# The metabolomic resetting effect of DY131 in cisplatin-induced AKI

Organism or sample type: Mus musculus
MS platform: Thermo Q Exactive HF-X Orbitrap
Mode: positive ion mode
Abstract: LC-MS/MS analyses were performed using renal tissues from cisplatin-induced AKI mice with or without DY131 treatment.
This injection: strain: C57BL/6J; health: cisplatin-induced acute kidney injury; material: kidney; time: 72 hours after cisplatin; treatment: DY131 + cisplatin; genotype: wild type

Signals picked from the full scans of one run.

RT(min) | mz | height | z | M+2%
1.95 | 780.5 | 1.0e6 | - | -
1.98 | 246.2 | 5.5e5 | - | -
2.01 | 765.5 | 4.9e5 | - | -
2.03 | 128.1 | 6.9e5 | - | -
2.07 | 756.6 | 9.4e5 | - | -
2.07 | 725.5 | 4.4e5 | - | -
2.15 | 244.3 | 4.3e5 | - | -
2.25 | 741.5 | 7.5e5 | - | -
2.33 | 786.6 | 5.9e6 | - | -
2.33 | 740.5 | 1.7e6 | - | -
2.33 | 788.6 | 1.3e6 | 1 | -
2.34 | 368.4 | 5.1e5 | - | -
2.34 | 730.5 | 4.8e5 | - | -
2.36 | 744.6 | 2.2e6 | 1 | -
2.36 | 732.6 | 1.9e6 | 1 | -
2.36 | 756.6 | 1.2e6 | 1 | -
2.36 | 746.6 | 9.1e5 | 1 | -
2.37 | 758.6 | 2.6e7 | 1 | -
2.37 | 760.6 | 1.1e7 | 1 | 10
2.37 | 379.2 | 5.1e5 | - | -
2.39 | 742.5 | 6.5e5 | 1 | -
2.45 | 736.6 | 9.7e5 | - | -
2.48 | 101.1 | 4.5e5 | - | -
2.51 | 734.6 | 8.4e6 | 1 | -
2.52 | 706.5 | 5.4e5 | 1 | -
2.54 | 401.3 | 5.9e5 | 1 | -
2.59 | 128.1 | 1.3e6 | - | -
2.59 | 87.1 | 6.5e5 | - | -
2.60 | 181.0 | 1.0e6 | 1 | -
2.60 | 204.1 | 8.4e5 | - | -
2.60 | 368.4 | 7.3e5 | 1 | -
2.62 | 385.3 | 7.7e5 | 1 | -
2.63 | 199.0 | 5.1e5 | - | -
2.63 | 366.3 | 4.9e5 | 1 | -
2.63 | 222.1 | 4.5e5 | - | -
2.63 | 170.1 | 4.4e5 | - | -
2.65 | 336.1 | 6.5e5 | 1 | -
2.65 | 864.6 | 4.8e5 | 1 | -
2.66 | 816.6 | 1.4e7 | 1 | -
2.66 | 878.6 | 1.1e6 | 1 | 26
2.66 | 423.3 | 5.0e5 | 1 | -
2.68 | 814.6 | 4.6e6 | - | -
2.68 | 854.6 | 4.1e6 | 1 | 24
2.69 | 774.5 | 6.9e6 | 1 | 27
2.71 | 818.6 | 3.0e7 | 1 | 21
2.71 | 790.6 | 6.4e6 | 1 | -
2.71 | 772.5 | 3.0e6 | 1 | -
2.71 | 750.5 | 2.9e6 | 1 | -
2.71 | 752.6 | 1.6e6 | 1 | -
2.72 | 834.6 | 1.4e7 | 1 | 23
2.72 | 832.6 | 1.1e7 | 1 | -
2.72 | 748.5 | 4.1e6 | 1 | -
2.74 | 830.6 | 1.0e7 | 1 | -
2.75 | 792.6 | 1.1e8 | 1 | 16
2.75 | 810.6 | 2.3e7 | 1 | 14
2.75 | 724.5 | 4.4e6 | 1 | -
2.75 | 445.3 | 4.2e5 | - | -
2.76 | 806.6 | 1.2e8 | 1 | 23
2.76 | 804.5 | 2.6e6 | - | -
2.78 | 768.6 | 1.4e7 | 1 | -
2.78 | 778.6 | 1.8e6 | - | -
2.79 | 782.6 | 7.1e7 | 1 | -
2.79 | 766.5 | 1.0e7 | 1 | -
2.79 | 780.5 | 6.1e6 | 1 | -
2.79 | 837.6 | 2.0e6 | - | -
2.79 | 625.5 | 6.5e5 | - | -
2.81 | 784.6 | 5.6e7 | 1 | -
2.81 | 764.5 | 5.5e6 | - | -
2.81 | 726.5 | 1.1e6 | 1 | -
2.81 | 627.5 | 8.0e5 | 1 | -
2.82 | 786.6 | 4.0e7 | 1 | 18
2.82 | 700.5 | 4.8e5 | - | -
2.84 | 744.6 | 1.3e7 | 1 | -
2.84 | 740.5 | 9.0e6 | 1 | -
2.84 | 756.6 | 6.6e6 | 1 | -
2.84 | 746.6 | 4.9e6 | 1 | -
2.84 | 184.1 | 1.6e6 | - | -
2.84 | 599.5 | 9.4e5 | 1 | -
2.84 | 754.5 | 8.0e5 | - | -
2.85 | 758.6 | 1.3e8 | 1 | -
2.85 | 760.6 | 4.9e7 | 1 | 11
2.87 | 742.5 | 4.3e6 | 1 | -
2.87 | 467.3 | 4.4e5 | - | -
2.88 | 732.6 | 1.2e7 | 1 | -
2.88 | 730.5 | 2.6e6 | - | -
2.88 | 718.6 | 1.2e6 | 1 | -
2.88 | 702.5 | 6.5e5 | - | -
2.90 | 734.6 | 5.6e7 | 1 | 11
2.90 | 720.6 | 1.6e6 | 1 | -
2.90 | 139.1 | 9.1e5 | 1 | -
2.91 | 716.5 | 3.2e6 | 1 | -
2.91 | 704.5 | 4.7e5 | - | -
2.91 | 692.6 | 4.6e5 | 1 | -
2.93 | 706.5 | 4.4e6 | 1 | -
2.94 | 257.1 | 9.9e5 | - | -
2.96 | 199.0 | 6.9e5 | - | -
2.97 | 222.1 | 1.1e6 | 1 | -
2.97 | 108.1 | 9.5e5 | - | -
2.97 | 165.1 | 7.2e5 | 1 | 14
2.99 | 111.1 | 3.8e6 | - | -
